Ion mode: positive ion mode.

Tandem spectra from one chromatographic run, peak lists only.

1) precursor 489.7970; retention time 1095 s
200.9574 = 28, 216.9225 = 54, 218.9182 = 53, 225.0514 = 28, 226.9525 = 100, 226.9704 = 43, 284.9463 = 26, 336.9197 = 24, 352.8974 = 31, 362.8677 = 27

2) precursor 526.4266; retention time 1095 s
198.9589 = 38, 225.0537 = 26, 226.9531 = 100, 232.9031 = 25, 256.9666 = 25, 275.8995 = 25, 327.2003 = 78, 330.9065 = 27, 334.9359 = 24, 489.8044 = 22

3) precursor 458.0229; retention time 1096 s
197.1222 = 36, 198.9594 = 46, 226.9515 = 100, 232.9093 = 29, 238.9536 = 40, 245.1170 = 27, 275.8920 = 86, 283.9899 = 30, 361.9860 = 37, 402.0340 = 33

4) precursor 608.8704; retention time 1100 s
200.9520 = 48, 226.9516 = 100, 242.9146 = 12, 242.9291 = 16, 267.9307 = 11, 336.9290 = 48, 362.9076 = 12, 404.9134 = 32, 404.9314 = 13, 472.9047 = 34

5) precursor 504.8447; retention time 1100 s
208.8759 = 26, 226.9497 = 37, 232.9062 = 100, 242.9333 = 30, 300.8967 = 90, 312.8003 = 27, 312.9349 = 36, 368.8809 = 53, 471.7939 = 32, 489.8138 = 31

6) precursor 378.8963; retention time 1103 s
195.1223 = 62, 202.8622 = 32, 208.8896 = 29, 236.8734 = 36, 240.8885 = 32, 252.8738 = 32, 294.9200 = 34, 295.9293 = 33, 304.9450 = 36, 337.9669 = 100

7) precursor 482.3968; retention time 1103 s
209.0685 = 13, 226.9563 = 23, 229.1740 = 11, 283.1748 = 100, 303.1154 = 13, 341.0047 = 13, 345.1187 = 14, 346.8885 = 16, 379.8148 = 20, 470.5544 = 14

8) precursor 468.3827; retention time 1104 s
202.8731 = 26, 226.9486 = 84, 245.1140 = 100, 245.1295 = 87, 262.9190 = 43, 283.1738 = 80, 284.1778 = 27, 306.8582 = 29, 330.9155 = 25, 331.9072 = 24

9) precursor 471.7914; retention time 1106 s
200.9556 = 75, 226.8936 = 100, 226.9479 = 41, 250.8893 = 39, 266.9100 = 40, 283.1779 = 41, 294.9062 = 43, 294.9186 = 64, 336.9276 = 79, 469.3256 = 42

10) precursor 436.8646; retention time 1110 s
232.9086 = 100, 234.9060 = 20, 239.1499 = 84, 300.8911 = 53, 305.1603 = 20, 306.1383 = 14, 322.8890 = 24, 322.9004 = 15, 366.9746 = 16, 371.1616 = 14

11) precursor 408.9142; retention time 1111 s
195.1201 = 69, 204.9573 = 100, 216.9206 = 35, 226.9441 = 42, 272.9461 = 71, 272.9832 = 37, 274.9134 = 27, 299.9282 = 31, 310.8504 = 26, 377.0999 = 40

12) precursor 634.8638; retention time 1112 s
198.9562 = 11, 225.0543 = 14, 226.9508 = 100, 242.9276 = 11, 267.9241 = 13, 281.9042 = 11, 306.8956 = 19, 362.9284 = 37, 397.8734 = 11, 430.9146 = 35

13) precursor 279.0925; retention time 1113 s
201.0451 = 23, 201.0871 = 3, 202.0514 = 7, 203.0028 = 4, 203.0171 = 3, 203.0738 = 2, 205.0124 = 7, 218.0181 = 3, 219.0552 = 11, 279.0936 = 100

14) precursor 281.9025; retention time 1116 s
201.0469 = 30, 209.0264 = 14, 216.9187 = 13, 219.0648 = 21, 223.0626 = 14, 249.1116 = 15, 250.1732 = 24, 250.1829 = 35, 251.1789 = 20, 280.0981 = 100

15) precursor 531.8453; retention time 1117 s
226.9467 = 76, 318.7868 = 33, 334.8130 = 25, 336.7983 = 35, 340.7870 = 25, 362.9231 = 29, 426.8076 = 31, 445.1601 = 23, 471.7904 = 37, 489.8126 = 100

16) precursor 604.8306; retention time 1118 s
194.9287 = 30, 204.9104 = 37, 220.9358 = 33, 226.9557 = 100, 253.9440 = 30, 268.8804 = 45, 316.8683 = 37, 362.9355 = 40, 486.8393 = 35, 498.8419 = 32

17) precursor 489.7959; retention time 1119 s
216.9185 = 54, 226.9474 = 100, 232.9038 = 39, 254.9775 = 37, 272.9488 = 70, 288.9237 = 97, 322.9591 = 48, 355.8337 = 58, 428.7984 = 40, 480.9418 = 34

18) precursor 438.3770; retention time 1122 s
195.1278 = 25, 204.9303 = 24, 232.9081 = 85, 239.1510 = 100, 239.1802 = 23, 300.8973 = 88, 319.9276 = 21, 322.8855 = 39, 370.7748 = 21, 377.9147 = 39

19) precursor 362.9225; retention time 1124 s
208.9025 = 13, 218.8620 = 13, 225.0561 = 18, 226.9500 = 100, 236.9074 = 21, 251.0585 = 14, 263.0266 = 13, 292.0168 = 20, 294.8812 = 19, 294.9347 = 21

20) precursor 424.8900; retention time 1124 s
215.1196 = 16, 220.9328 = 64, 226.9507 = 16, 226.9616 = 15, 239.1500 = 57, 240.1509 = 28, 288.9210 = 100, 290.8692 = 16, 306.8489 = 15, 331.9207 = 29

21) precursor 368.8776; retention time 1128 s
232.9082 = 100, 236.8947 = 21, 239.1075 = 19, 245.0163 = 22, 245.1141 = 76, 248.9400 = 24, 254.9171 = 20, 286.9099 = 30, 300.8957 = 28, 367.1079 = 28

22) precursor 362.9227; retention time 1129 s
222.9300 = 31, 226.9022 = 33, 226.9201 = 25, 226.9570 = 100, 229.0049 = 25, 294.8816 = 60, 295.9576 = 31, 310.1922 = 26, 332.8813 = 28, 361.2541 = 25

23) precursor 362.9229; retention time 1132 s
226.9201 = 17, 226.9496 = 100, 226.9739 = 21, 277.2177 = 15, 290.8857 = 28, 319.0902 = 16, 323.9559 = 22, 333.9630 = 16, 336.8871 = 26, 347.3205 = 17

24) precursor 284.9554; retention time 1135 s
218.1289 = 59, 218.9300 = 56, 226.8901 = 54, 228.8775 = 94, 238.0387 = 54, 243.0077 = 56, 250.1879 = 54, 251.1865 = 72, 283.1017 = 61, 283.1662 = 100

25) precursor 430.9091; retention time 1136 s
226.9362 = 20, 226.9508 = 100, 226.9724 = 7, 227.9549 = 23, 246.9453 = 7, 273.2104 = 7, 294.8900 = 12, 302.8729 = 8, 338.9372 = 8, 362.8794 = 10

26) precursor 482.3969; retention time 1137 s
226.9477 = 12, 239.1460 = 16, 283.1740 = 100, 283.2052 = 17, 284.1761 = 26, 299.0487 = 12, 346.8888 = 20, 346.9170 = 13, 413.9061 = 15, 465.3777 = 16

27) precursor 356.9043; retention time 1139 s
220.9335 = 100, 222.8746 = 25, 240.9099 = 12, 255.0026 = 10, 277.2126 = 10, 285.9772 = 10, 288.9257 = 54, 295.9147 = 12, 297.2117 = 11, 339.3361 = 11

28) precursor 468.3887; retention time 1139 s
204.9155 = 39, 226.9501 = 30, 245.1228 = 34, 262.9258 = 100, 268.9007 = 34, 283.1602 = 51, 283.1797 = 98, 284.1831 = 47, 330.9110 = 36, 416.8445 = 29

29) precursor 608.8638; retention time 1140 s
200.9516 = 32, 226.9525 = 100, 236.8845 = 13, 286.9669 = 13, 288.9225 = 28, 336.9321 = 35, 398.8700 = 15, 472.8979 = 22, 473.8477 = 14, 474.8279 = 13

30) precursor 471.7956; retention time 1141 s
200.9533 = 100, 208.8830 = 27, 219.8742 = 24, 220.9312 = 23, 226.9514 = 61, 268.9000 = 38, 294.9018 = 25, 294.9185 = 83, 340.7994 = 22, 469.3465 = 23

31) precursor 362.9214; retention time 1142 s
218.8711 = 28, 225.0540 = 34, 225.0859 = 19, 226.9539 = 100, 244.9013 = 33, 245.8869 = 19, 259.9274 = 19, 294.8853 = 57, 296.8687 = 22, 302.9468 = 30

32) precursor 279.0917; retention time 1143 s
196.0078 = 4, 201.0489 = 23, 201.0784 = 2, 202.0504 = 6, 203.0760 = 2, 205.0173 = 2, 219.0605 = 11, 220.0409 = 4, 277.2254 = 2, 279.0932 = 100

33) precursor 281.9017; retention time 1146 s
196.9215 = 12, 210.9652 = 14, 211.0697 = 12, 220.0685 = 12, 226.9916 = 19, 227.1512 = 12, 236.9677 = 12, 250.1835 = 21, 280.0965 = 100, 280.1150 = 38

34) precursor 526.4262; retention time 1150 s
226.9519 = 46, 254.9676 = 17, 270.9782 = 20, 288.9168 = 21, 327.2026 = 100, 328.1961 = 18, 329.2159 = 18, 362.9279 = 24, 388.9341 = 18, 392.8664 = 20

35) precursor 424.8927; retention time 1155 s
220.9381 = 79, 226.9512 = 37, 239.1513 = 100, 245.1157 = 35, 288.9220 = 90, 288.9533 = 17, 289.9254 = 23, 310.9209 = 15, 331.9176 = 17, 423.3840 = 20

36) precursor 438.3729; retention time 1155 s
195.1233 = 7, 204.9323 = 7, 220.9346 = 11, 226.9501 = 11, 232.9030 = 26, 239.1492 = 100, 239.1688 = 17, 240.1490 = 16, 246.9454 = 11, 300.8950 = 25

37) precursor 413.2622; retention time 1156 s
218.9436 = 17, 226.9524 = 20, 241.1380 = 20, 256.8668 = 20, 266.8338 = 18, 269.0087 = 20, 288.9200 = 23, 321.1801 = 20, 331.9240 = 30, 413.2659 = 100

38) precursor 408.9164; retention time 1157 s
195.1212 = 100, 196.1246 = 24, 203.0695 = 17, 226.9536 = 21, 240.9883 = 14, 272.9391 = 36, 272.9455 = 39, 272.9665 = 21, 274.9300 = 20, 284.8690 = 20

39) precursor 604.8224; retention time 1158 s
200.9523 = 25, 226.9480 = 100, 226.9712 = 14, 242.9218 = 17, 288.9227 = 20, 305.9289 = 17, 430.8466 = 14, 474.8412 = 13, 510.7756 = 15, 536.8536 = 13

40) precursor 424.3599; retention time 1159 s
220.9341 = 25, 226.9514 = 14, 239.1503 = 53, 240.1549 = 11, 245.1156 = 18, 246.1185 = 10, 265.9355 = 10, 288.9222 = 100, 319.8865 = 8, 357.9130 = 9

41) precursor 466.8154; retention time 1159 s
226.9630 = 23, 239.1468 = 23, 262.9281 = 57, 272.9056 = 24, 282.9615 = 19, 283.1755 = 100, 319.8892 = 20, 330.9151 = 32, 363.9095 = 20, 454.8088 = 20

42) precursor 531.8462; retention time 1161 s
226.9528 = 84, 262.9245 = 35, 288.9291 = 52, 300.9179 = 42, 318.7893 = 51, 336.7942 = 97, 336.7992 = 100, 471.8027 = 59, 489.8059 = 88, 490.8136 = 46

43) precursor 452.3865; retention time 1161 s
239.1488 = 100, 242.9276 = 19, 286.9177 = 15, 305.1446 = 17, 316.8637 = 19, 320.8615 = 15, 331.9463 = 17, 354.9074 = 17, 355.9044 = 22, 403.2711 = 14

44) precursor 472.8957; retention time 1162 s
200.9520 = 100, 226.8946 = 26, 226.9535 = 94, 268.9395 = 52, 290.9209 = 26, 294.9466 = 21, 299.9044 = 19, 336.9213 = 52, 413.2587 = 20, 425.8885 = 30

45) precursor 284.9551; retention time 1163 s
195.1468 = 91, 198.9265 = 79, 199.0496 = 79, 204.8688 = 94, 205.1888 = 76, 241.1237 = 100, 244.9037 = 71, 246.9635 = 74, 253.1433 = 85, 266.2290 = 88

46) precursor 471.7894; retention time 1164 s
200.9535 = 100, 208.8835 = 47, 220.8844 = 29, 226.9455 = 49, 252.9039 = 31, 280.8953 = 31, 288.8283 = 24, 294.9197 = 96, 445.9016 = 29, 448.8307 = 26

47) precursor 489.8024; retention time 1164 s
200.9547 = 31, 220.9346 = 46, 226.9541 = 61, 254.9760 = 39, 288.9199 = 100, 391.3502 = 25, 439.0545 = 32, 446.8132 = 30, 475.1357 = 31, 489.8048 = 25

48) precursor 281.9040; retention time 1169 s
195.1062 = 10, 204.0676 = 11, 205.0156 = 15, 206.0053 = 10, 250.1778 = 100, 250.9536 = 10, 264.1275 = 11, 279.0994 = 16, 280.0932 = 70, 280.1310 = 10

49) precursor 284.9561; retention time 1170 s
200.9330 = 82, 209.0375 = 82, 223.1106 = 85, 224.1086 = 94, 226.8970 = 82, 233.1048 = 100, 235.1309 = 85, 247.1102 = 88, 266.1541 = 94, 268.1632 = 88

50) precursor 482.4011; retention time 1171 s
197.1277 = 11, 278.9050 = 15, 283.1744 = 100, 283.1836 = 79, 283.2158 = 14, 284.1920 = 17, 361.8006 = 13, 369.8609 = 16, 465.3896 = 23, 482.4043 = 33

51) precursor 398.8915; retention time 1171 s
194.9309 = 24, 194.9416 = 21, 217.9910 = 15, 242.1922 = 16, 262.9230 = 100, 263.9300 = 20, 275.1368 = 21, 351.2917 = 16, 364.2162 = 16, 395.2632 = 16

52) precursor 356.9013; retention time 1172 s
197.1084 = 19, 204.0764 = 19, 220.9354 = 100, 235.1027 = 15, 241.0002 = 15, 247.2406 = 24, 267.1139 = 15, 309.9118 = 20, 321.3166 = 24, 338.3748 = 22

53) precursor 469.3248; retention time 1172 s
200.9510 = 49, 226.9560 = 43, 262.9249 = 46, 283.1785 = 82, 284.1731 = 19, 288.9221 = 25, 294.9207 = 33, 323.8440 = 18, 402.9914 = 15, 469.3273 = 100

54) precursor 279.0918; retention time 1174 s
197.1020 = 2, 201.0488 = 18, 201.0827 = 2, 202.9997 = 2, 208.9799 = 2, 219.0575 = 13, 220.0413 = 2, 220.0567 = 8, 221.1212 = 2, 279.0934 = 100

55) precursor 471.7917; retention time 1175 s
200.9417 = 39, 200.9545 = 100, 226.9432 = 30, 239.1430 = 24, 267.9272 = 28, 283.1757 = 28, 294.9171 = 90, 322.8702 = 28, 469.3301 = 57, 469.3492 = 31

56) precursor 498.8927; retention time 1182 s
226.9137 = 12, 226.9542 = 100, 226.9985 = 15, 244.9512 = 15, 280.9002 = 12, 283.1873 = 15, 288.9314 = 12, 362.8776 = 24, 362.9316 = 16, 413.8500 = 17

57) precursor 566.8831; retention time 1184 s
200.9473 = 27, 225.0536 = 27, 226.9526 = 100, 278.9012 = 26, 294.9418 = 37, 362.9270 = 37, 424.9006 = 32, 430.9173 = 37, 508.7759 = 29, 510.8542 = 27

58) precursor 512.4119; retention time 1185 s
226.9547 = 45, 272.9145 = 29, 287.8275 = 28, 306.9225 = 29, 327.2014 = 100, 335.8976 = 39, 374.8344 = 33, 467.8376 = 31, 467.8811 = 32, 489.8001 = 85

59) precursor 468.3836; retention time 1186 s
239.1532 = 18, 243.0936 = 12, 254.9416 = 14, 262.9189 = 68, 270.9530 = 12, 283.1761 = 100, 303.9260 = 25, 361.0767 = 13, 407.9296 = 15, 408.7988 = 13

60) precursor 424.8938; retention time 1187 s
195.1276 = 15, 220.9345 = 66, 232.9129 = 20, 239.1496 = 100, 254.9780 = 18, 266.9514 = 15, 288.9238 = 78, 306.8650 = 18, 357.1460 = 19, 378.8953 = 16

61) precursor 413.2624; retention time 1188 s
197.0547 = 29, 208.9058 = 35, 228.0746 = 19, 235.9320 = 19, 255.1812 = 20, 278.8999 = 40, 278.9204 = 20, 331.9173 = 23, 367.9153 = 19, 413.2653 = 100

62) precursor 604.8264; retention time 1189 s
220.9356 = 20, 226.9533 = 100, 226.9736 = 20, 288.9193 = 38, 289.9318 = 19, 306.8484 = 30, 398.8282 = 18, 398.8955 = 23, 508.8011 = 20, 535.8158 = 33

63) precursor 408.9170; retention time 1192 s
195.1253 = 100, 195.1294 = 98, 195.1464 = 41, 226.9547 = 93, 272.9396 = 44, 272.9613 = 30, 284.8639 = 37, 284.9401 = 28, 300.9176 = 38, 338.9076 = 29

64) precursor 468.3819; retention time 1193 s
226.9537 = 30, 239.1452 = 34, 239.1627 = 34, 262.9196 = 35, 276.8671 = 37, 283.1791 = 100, 294.9281 = 32, 329.1709 = 30, 330.9134 = 36, 370.0648 = 29

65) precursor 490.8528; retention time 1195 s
216.9510 = 25, 226.9507 = 38, 288.9237 = 100, 296.8992 = 16, 357.1533 = 17, 391.3446 = 19, 419.2302 = 22, 430.8409 = 20, 432.7987 = 17, 450.7860 = 14

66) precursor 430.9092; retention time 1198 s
225.0561 = 7, 226.9513 = 100, 226.9709 = 15, 227.0149 = 11, 294.8779 = 21, 312.8834 = 7, 362.8650 = 9, 362.9174 = 8, 365.0932 = 8, 415.2575 = 10

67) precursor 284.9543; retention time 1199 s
196.1425 = 77, 207.1054 = 77, 209.1571 = 75, 226.8717 = 75, 234.0313 = 100, 241.0905 = 85, 244.9086 = 80, 255.0687 = 72, 267.1590 = 65, 269.2172 = 65

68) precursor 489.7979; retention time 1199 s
214.1680 = 28, 216.9241 = 57, 226.9531 = 100, 272.9494 = 26, 284.9814 = 34, 284.9930 = 30, 288.9126 = 32, 288.9264 = 38, 391.3289 = 28, 475.1400 = 28

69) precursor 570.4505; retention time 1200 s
226.9515 = 100, 226.9700 = 33, 300.8835 = 46, 316.7948 = 26, 371.2251 = 56, 440.8788 = 25, 453.7870 = 47, 471.8006 = 26, 489.8039 = 53, 570.4553 = 33

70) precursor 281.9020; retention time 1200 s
201.0446 = 38, 203.0674 = 29, 214.9528 = 23, 220.0595 = 19, 224.9689 = 18, 250.1814 = 88, 279.0962 = 40, 280.0823 = 32, 280.0976 = 100, 280.1387 = 20

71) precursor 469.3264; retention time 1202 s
226.9510 = 46, 239.1466 = 26, 262.9251 = 33, 265.2427 = 27, 283.1758 = 100, 294.9191 = 49, 294.9424 = 24, 334.9429 = 29, 336.9276 = 33, 469.3195 = 78

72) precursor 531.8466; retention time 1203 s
220.9310 = 41, 220.9724 = 36, 226.9497 = 100, 288.9283 = 42, 325.8117 = 58, 396.8169 = 36, 453.7868 = 50, 471.7906 = 57, 489.8065 = 86, 489.8228 = 54

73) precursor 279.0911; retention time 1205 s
198.9827 = 2, 201.0491 = 30, 202.0533 = 7, 203.0036 = 4, 205.0200 = 2, 219.0603 = 8, 220.0609 = 6, 220.1776 = 3, 240.0221 = 2, 279.0924 = 100

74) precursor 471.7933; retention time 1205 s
200.9525 = 33, 226.9520 = 36, 254.8840 = 22, 278.8975 = 18, 292.9217 = 22, 294.9194 = 100, 295.8752 = 16, 295.9253 = 26, 469.3335 = 47, 469.3569 = 23
